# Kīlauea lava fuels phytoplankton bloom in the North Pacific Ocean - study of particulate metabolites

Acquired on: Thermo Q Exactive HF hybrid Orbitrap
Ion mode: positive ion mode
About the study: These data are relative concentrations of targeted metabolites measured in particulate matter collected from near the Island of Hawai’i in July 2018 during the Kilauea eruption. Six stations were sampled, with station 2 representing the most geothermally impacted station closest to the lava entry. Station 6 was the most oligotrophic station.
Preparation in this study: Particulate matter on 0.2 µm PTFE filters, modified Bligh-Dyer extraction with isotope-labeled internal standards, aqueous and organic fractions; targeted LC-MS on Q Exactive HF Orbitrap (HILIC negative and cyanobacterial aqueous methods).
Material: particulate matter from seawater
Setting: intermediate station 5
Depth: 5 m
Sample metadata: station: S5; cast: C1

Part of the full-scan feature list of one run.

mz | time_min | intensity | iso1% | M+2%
372.251 | 0.62 | 8.0e5 | 99 | -
210.463 | 0.62 | 7.9e5 | - | -
327.976 | 0.62 | 7.8e5 | - | -
372.899 | 0.62 | 7.8e5 | - | -
135.467 | 0.62 | 7.3e5 | - | -
173.004 | 0.62 | 7.0e5 | - | -
263.934 | 0.62 | 6.9e5 | - | -
121.992 | 0.62 | 6.7e5 | - | -
372.426 | 0.62 | 6.5e5 | - | -
120.976 | 0.62 | 5.5e5 | - | -
433.867 | 0.62 | 8.0e5 | - | -
432.868 | 0.62 | 7.9e5 | - | -
145.489 | 0.62 | 7.3e5 | - | -
235.481 | 0.63 | 8.8e5 | - | -
231.993 | 0.63 | 7.8e5 | - | -
243.501 | 0.63 | 7.7e5 | - | -
166.916 | 0.64 | 8.6e5 | - | -
201.963 | 0.64 | 6.3e5 | - | -
786.436 | 0.69 | 8.7e5 | - | -
646.528 | 0.69 | 8.7e5 | - | -
424.680 | 0.69 | 8.6e5 | - | -
542.593 | 0.69 | 8.5e5 | - | -
444.674 | 0.69 | 8.4e5 | - | -
366.721 | 0.69 | 8.4e5 | - | -
159.936 | 0.69 | 8.3e5 | - | -
472.652 | 0.69 | 8.1e5 | - | -
544.590 | 0.69 | 8.0e5 | - | -
622.545 | 0.69 | 7.8e5 | - | -
414.693 | 0.69 | 7.6e5 | - | -
310.760 | 0.69 | 7.5e5 | - | -
368.718 | 0.69 | 7.4e5 | - | -
698.495 | 0.69 | 7.3e5 | - | -
119.988 | 0.69 | 7.3e5 | - | -
178.865 | 0.69 | 7.3e5 | - | -
482.638 | 0.69 | 7.2e5 | - | -
640.537 | 0.69 | 7.2e5 | - | -
250.840 | 0.69 | 7.1e5 | - | -
219.891 | 0.69 | 7.1e5 | - | -
356.735 | 0.69 | 7.0e5 | - | -
540.596 | 0.69 | 6.9e5 | - | -
798.416 | 0.69 | 6.9e5 | - | -
706.483 | 0.69 | 6.6e5 | - | -
173.916 | 0.69 | 6.6e5 | - | -
183.034 | 0.69 | 6.5e5 | - | -
624.541 | 0.69 | 6.4e5 | - | -
252.801 | 0.69 | 6.4e5 | - | -
486.632 | 0.69 | 6.4e5 | - | -
602.548 | 0.69 | 6.4e5 | - | -
192.845 | 0.69 | 6.4e5 | - | -
390.720 | 0.69 | 6.3e5 | - | -
522.623 | 0.69 | 6.3e5 | - | -
99.980 | 0.69 | 6.2e5 | - | -
600.551 | 0.69 | 6.2e5 | - | -
720.490 | 0.69 | 6.2e5 | - | -
238.820 | 0.69 | 6.0e5 | - | -
620.547 | 0.69 | 6.0e5 | - | -
612.560 | 0.69 | 5.9e5 | - | -
137.998 | 0.69 | 5.9e5 | - | -
291.830 | 0.69 | 5.5e5 | - | -
532.607 | 0.69 | 5.5e5 | - | -
554.603 | 0.69 | 5.3e5 | - | -
682.499 | 0.69 | 5.2e5 | - | -
716.469 | 0.69 | 5.2e5 | - | -
308.759 | 0.69 | 5.1e5 | - | -
718.466 | 0.69 | 5.0e5 | - | -
720.463 | 0.69 | 4.6e5 | - | -
396.736 | 0.69 | 4.6e5 | - | -
393.716 | 0.69 | 4.5e5 | - | -
650.521 | 0.69 | 4.4e5 | - | -
250.800 | 0.69 | 4.4e5 | - | -
598.554 | 0.69 | 4.2e5 | - | -
654.530 | 0.69 | 4.1e5 | - | -
364.725 | 0.69 | 4.0e5 | - | -
604.546 | 0.69 | 4.0e5 | - | -
760.448 | 0.69 | 3.9e5 | - | -
662.504 | 0.69 | 3.7e5 | - | -
762.444 | 0.69 | 3.7e5 | - | -
653.532 | 0.69 | 3.5e5 | - | -
210.856 | 0.69 | 3.1e5 | - | -
163.012 | 0.69 | 3.0e5 | - | -
298.777 | 0.69 | 3.0e5 | - | -
152.032 | 0.69 | 2.6e5 | - | -
566.583 | 0.70 | 8.0e5 | - | -
778.448 | 0.70 | 7.9e5 | - | -
190.848 | 0.70 | 7.9e5 | - | -
726.481 | 0.70 | 7.7e5 | - | -
602.576 | 0.70 | 6.9e5 | - | -
562.589 | 0.70 | 6.8e5 | - | -
233.872 | 0.70 | 6.6e5 | - | -
828.435 | 0.70 | 6.6e5 | - | -
112.896 | 0.70 | 6.3e5 | - | -
650.566 | 0.70 | 6.3e5 | - | -
320.770 | 0.70 | 6.2e5 | - | -
231.875 | 0.70 | 6.1e5 | - | -
492.665 | 0.70 | 5.9e5 | - | -
714.515 | 0.70 | 5.4e5 | - | -
830.432 | 0.70 | 5.3e5 | - | -
202.856 | 0.70 | 5.3e5 | - | -
98.920 | 0.70 | 5.0e5 | - | -
800.413 | 0.70 | 4.9e5 | - | -
826.438 | 0.70 | 4.8e5 | - | -
289.833 | 0.70 | 4.3e5 | - | -
175.913 | 0.70 | 4.0e5 | - | -
474.648 | 0.70 | 3.8e5 | - | -
340.775 | 0.70 | 3.6e5 | - | -
222.623 | 0.70 | 3.4e5 | - | -
321.846 | 0.70 | 3.1e5 | - | -
734.512 | 0.70 | 8.9e5 | - | -
376.750 | 0.70 | 8.8e5 | - | -
396.744 | 0.70 | 8.7e5 | - | -
710.521 | 0.70 | 8.5e5 | - | -
318.792 | 0.70 | 8.3e5 | - | -
242.000 | 0.70 | 8.1e5 | - | -
620.592 | 0.70 | 7.7e5 | - | -
790.474 | 0.70 | 7.0e5 | - | -
306.808 | 0.70 | 6.9e5 | - | -
730.518 | 0.70 | 6.6e5 | - | -
514.659 | 0.70 | 6.4e5 | - | -
678.551 | 0.70 | 6.4e5 | - | -
516.656 | 0.70 | 6.3e5 | - | -
202.874 | 0.70 | 6.3e5 | - | -
300.770 | 0.70 | 6.2e5 | - | -
598.598 | 0.70 | 6.1e5 | - | -
540.640 | 0.70 | 5.8e5 | - | -
656.557 | 0.70 | 5.8e5 | - | -
504.675 | 0.70 | 5.6e5 | - | -
552.621 | 0.70 | 5.6e5 | - | -
494.662 | 0.70 | 5.4e5 | - | -
574.614 | 0.70 | 5.2e5 | - | -
436.705 | 0.70 | 5.2e5 | - | -
260.833 | 0.70 | 5.0e5 | - | -
225.926 | 0.70 | 5.0e5 | - | -
358.729 | 0.70 | 5.0e5 | - | -
532.651 | 0.70 | 4.9e5 | - | -
482.681 | 0.70 | 4.5e5 | - | -
550.624 | 0.70 | 4.5e5 | - | -
285.882 | 0.70 | 4.4e5 | - | -
770.476 | 0.70 | 4.4e5 | - | -
169.964 | 0.70 | 3.8e5 | - | -
185.978 | 0.70 | 3.6e5 | - | -
200.877 | 0.71 | 8.6e5 | - | -
602.636 | 0.71 | 8.5e5 | - | -
490.713 | 0.71 | 8.4e5 | - | -
662.592 | 0.71 | 8.4e5 | - | -
408.769 | 0.71 | 7.8e5 | - | -
548.671 | 0.71 | 7.8e5 | - | -
686.583 | 0.71 | 7.6e5 | - | -
744.541 | 0.71 | 7.5e5 | - | -
800.503 | 0.71 | 7.3e5 | - | -
606.630 | 0.71 | 7.1e5 | - | -
664.589 | 0.71 | 7.0e5 | - | -
444.737 | 0.71 | 6.6e5 | - | -
660.594 | 0.71 | 6.0e5 | - | -
802.499 | 0.71 | 5.9e5 | - | -
750.576 | 0.71 | 5.7e5 | - | -
342.779 | 0.71 | 5.7e5 | - | -
542.680 | 0.71 | 5.6e5 | - | -
446.734 | 0.71 | 4.9e5 | - | -
722.547 | 0.71 | 4.6e5 | - | -
446.717 | 0.71 | 4.4e5 | - | -
283.884 | 0.71 | 4.4e5 | - | -
227.923 | 0.71 | 4.1e5 | - | -
107.967 | 0.71 | 3.9e5 | - | -
574.703 | 0.71 | 8.4e5 | - | -
694.615 | 0.71 | 8.2e5 | - | -
470.812 | 0.71 | 8.0e5 | - | -
494.750 | 0.71 | 7.7e5 | - | -
586.729 | 0.71 | 7.6e5 | - | -
506.776 | 0.71 | 7.4e5 | - | -
220.934 | 0.71 | 7.3e5 | - | -
752.573 | 0.71 | 7.1e5 | - | -
692.617 | 0.71 | 6.8e5 | - | -
406.772 | 0.71 | 6.5e5 | - | -
210.906 | 0.71 | 6.4e5 | - | -
672.620 | 0.71 | 6.2e5 | - | -
396.790 | 0.71 | 5.9e5 | - | -
670.623 | 0.71 | 5.8e5 | - | -
448.817 | 0.71 | 5.8e5 | - | -
386.778 | 0.71 | 5.6e5 | - | -
466.729 | 0.71 | 5.5e5 | - | -
270.861 | 0.71 | 5.4e5 | - | -
622.693 | 0.71 | 5.3e5 | - | -
336.852 | 0.71 | 5.3e5 | - | -
674.618 | 0.71 | 5.1e5 | - | -
564.735 | 0.71 | 5.0e5 | - | -
348.814 | 0.71 | 4.8e5 | - | -
730.579 | 0.71 | 4.7e5 | - | -
468.815 | 0.72 | 8.5e5 | - | -
528.771 | 0.72 | 8.1e5 | - | -
183.945 | 0.72 | 7.9e5 | - | -
352.897 | 0.72 | 7.8e5 | - | -
388.861 | 0.72 | 7.7e5 | - | -
644.688 | 0.72 | 6.9e5 | - | -
446.820 | 0.72 | 6.4e5 | - | -
277.098 | 0.72 | 5.8e5 | - | -
232.908 | 0.72 | 5.6e5 | - | -
271.919 | 0.72 | 4.8e5 | - | -
193.974 | 0.72 | 4.5e5 | - | -
378.747 | 0.72 | 4.0e5 | - | -
298.880 | 0.72 | 3.8e5 | - | -
